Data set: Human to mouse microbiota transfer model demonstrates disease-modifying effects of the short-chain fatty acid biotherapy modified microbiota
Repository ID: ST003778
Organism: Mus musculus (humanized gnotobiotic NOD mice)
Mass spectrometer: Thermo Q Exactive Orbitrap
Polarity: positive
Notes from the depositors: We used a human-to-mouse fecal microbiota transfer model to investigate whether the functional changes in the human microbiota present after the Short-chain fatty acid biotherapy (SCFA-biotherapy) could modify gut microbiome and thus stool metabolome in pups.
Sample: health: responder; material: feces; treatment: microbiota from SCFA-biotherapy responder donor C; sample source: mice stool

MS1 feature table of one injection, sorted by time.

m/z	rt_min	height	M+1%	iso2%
217.108	5.19	1.1e6	-	-
276.181	5.21	3.8e6	-	-
335.161	5.21	3.3e6	-	-
307.129	5.21	1.6e6	-	-
330.168	5.21	1.6e6	-	-
344.130	5.21	1.6e6	-	-
405.170	5.21	1.2e6	-	-
375.156	5.21	1.2e6	-	-
234.149	5.21	1.1e6	-	-
413.204	5.21	1.1e6	-	-
254.075	5.21	1.1e6	-	-
212.128	5.21	1.1e6	-	-
323.160	5.22	2.9e6	-	-
248.186	5.22	1.6e6	-	-
230.085	5.22	1.4e6	-	-
251.139	5.22	1.1e6	-	-
254.139	5.22	1.0e6	-	-
210.113	5.24	5.5e6	13	-
242.114	5.24	3.2e6	-	-
377.193	5.24	2.7e6	-	-
273.124	5.24	2.0e6	-	-
283.129	5.24	1.9e6	-	-
332.150	5.24	1.6e6	-	-
232.097	5.24	1.5e6	-	-
330.203	5.24	1.3e6	-	-
301.140	5.24	1.2e6	-	-
299.126	5.24	1.2e6	-	-
225.149	5.24	1.2e6	-	-
326.208	5.24	1.2e6	-	-
215.139	5.24	1.1e6	-	-
382.199	5.24	1.1e6	-	-
231.160	5.24	1.1e6	-	-
280.154	5.24	1.0e6	-	-
279.135	5.25	3.7e6	-	-
353.170	5.25	3.2e6	-	-
300.157	5.25	2.6e6	-	-
306.134	5.25	2.5e6	-	-
337.140	5.25	2.4e6	-	-
249.126	5.25	1.6e6	-	-
257.150	5.25	1.4e6	-	-
